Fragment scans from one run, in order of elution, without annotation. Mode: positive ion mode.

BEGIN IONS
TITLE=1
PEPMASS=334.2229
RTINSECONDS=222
97.1012 13
125.0935 8
171.1011 5
199.1287 5
215.1285 100
216.1317 11
334.2220 14
END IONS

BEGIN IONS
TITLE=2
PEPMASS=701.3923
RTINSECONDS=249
701.3936 100
END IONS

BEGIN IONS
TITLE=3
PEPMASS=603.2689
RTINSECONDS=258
227.0596 60
245.0700 62
246.0733 5
247.0732 5
263.0815 57
264.0839 5
415.1643 100
416.1696 36
417.1668 8
433.1792 5
END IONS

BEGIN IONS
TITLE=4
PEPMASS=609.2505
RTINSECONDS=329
369.1542 4
609.2529 100
END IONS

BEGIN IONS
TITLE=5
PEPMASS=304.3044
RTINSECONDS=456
91.0556 25
212.2386 100
213.2409 12
304.3020 47
END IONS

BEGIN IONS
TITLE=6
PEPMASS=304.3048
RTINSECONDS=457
91.0555 30
212.2386 100
213.2405 13
304.3017 47
END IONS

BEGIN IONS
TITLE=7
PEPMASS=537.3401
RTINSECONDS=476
254.2495 4
537.3405 100
END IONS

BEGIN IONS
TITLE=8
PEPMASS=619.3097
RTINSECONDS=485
165.0885 5
177.1141 3
499.3627 5
500.3562 4
619.3091 100
END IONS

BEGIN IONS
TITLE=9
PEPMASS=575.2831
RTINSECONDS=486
455.3313 11
456.3430 7
573.3386 5
575.2826 100
END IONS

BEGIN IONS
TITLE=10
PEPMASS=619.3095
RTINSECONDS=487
142.9380 3
499.3618 8
500.3607 3
617.3671 5
619.3095 100
END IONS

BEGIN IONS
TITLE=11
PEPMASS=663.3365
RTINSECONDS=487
543.3843 6
661.3950 3
663.3351 100
END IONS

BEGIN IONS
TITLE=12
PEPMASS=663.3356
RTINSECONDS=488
543.3834 5
544.3864 4
561.3773 4
563.4033 6
661.3878 6
663.3338 100
END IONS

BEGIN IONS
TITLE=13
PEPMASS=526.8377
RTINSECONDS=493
133.0868 67
165.0925 69
177.1114 65
247.2059 100
291.2322 55
363.1818 54
451.2262 51
495.2573 53
END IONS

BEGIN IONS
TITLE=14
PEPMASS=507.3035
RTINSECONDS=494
121.0647 9
166.0919 6
177.1119 5
227.1726 7
247.2029 15
282.2783 7
383.1092 5
407.2026 10
451.2261 7
464.2444 5
495.2491 6
504.2941 10
504.3606 7
505.3127 9
507.3015 100
END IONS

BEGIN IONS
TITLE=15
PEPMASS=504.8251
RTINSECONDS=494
177.1143 71
221.1437 90
240.1040 54
243.1163 77
291.2309 68
375.2018 68
407.1985 70
408.2059 80
435.1539 47
451.2314 100
END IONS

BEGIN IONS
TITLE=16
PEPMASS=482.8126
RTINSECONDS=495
121.0624 61
165.0874 65
177.1135 46
247.2057 100
291.2308 60
363.1810 46
407.1998 67
422.2249 50
451.2299 87
END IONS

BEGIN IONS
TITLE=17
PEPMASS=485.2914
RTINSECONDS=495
121.0672 6
133.0851 7
147.0797 6
199.0944 6
363.1780 6
383.1537 9
401.1610 11
407.2089 10
419.1825 9
451.2247 6
482.2841 9
482.7826 6
485.2908 100
END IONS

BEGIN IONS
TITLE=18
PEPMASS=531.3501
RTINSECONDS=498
331.1724 6
529.3163 8
529.8170 6
531.3481 100
END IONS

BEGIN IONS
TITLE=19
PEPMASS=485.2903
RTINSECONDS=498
227.2002 100
228.2028 46
283.2628 45
385.1834 21
485.2889 100
END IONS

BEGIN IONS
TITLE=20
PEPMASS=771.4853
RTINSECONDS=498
177.1140 3
771.4866 100
END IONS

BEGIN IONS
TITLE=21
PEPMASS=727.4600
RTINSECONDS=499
727.4599 100
END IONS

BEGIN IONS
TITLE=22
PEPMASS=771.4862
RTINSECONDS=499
292.2393 1
771.4859 100
END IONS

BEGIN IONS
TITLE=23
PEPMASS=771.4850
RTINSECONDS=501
771.4849 100
END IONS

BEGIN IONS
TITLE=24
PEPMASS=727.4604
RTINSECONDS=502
177.1126 1
727.4603 100
END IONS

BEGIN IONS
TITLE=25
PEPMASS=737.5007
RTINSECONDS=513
737.5017 100
END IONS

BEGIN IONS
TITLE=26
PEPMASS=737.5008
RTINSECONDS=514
737.5006 100
END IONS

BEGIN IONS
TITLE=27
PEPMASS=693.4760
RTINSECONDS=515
693.4750 100
END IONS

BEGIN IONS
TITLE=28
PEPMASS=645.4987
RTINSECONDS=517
133.0866 98
169.1958 20
177.1129 100
213.2197 28
221.1364 27
257.2452 26
265.1618 20
283.1735 17
301.2735 18
309.1960 14
627.4663 21
628.4633 28
645.4968 15
END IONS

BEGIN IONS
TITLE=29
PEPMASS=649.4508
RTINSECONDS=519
121.0633 3
177.1107 3
261.2198 7
305.2463 4
649.4493 100
END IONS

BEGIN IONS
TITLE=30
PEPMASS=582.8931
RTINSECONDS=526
133.0864 100
144.0754 70
166.0891 56
177.1131 91
188.1019 99
221.1375 94
265.1657 44
289.1614 80
333.1935 55
377.2137 72
END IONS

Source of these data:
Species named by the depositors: Homo sapiens
MS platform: maXis
Health: no asthma
Material: child mattress dust
Dataset: Mattress Dust
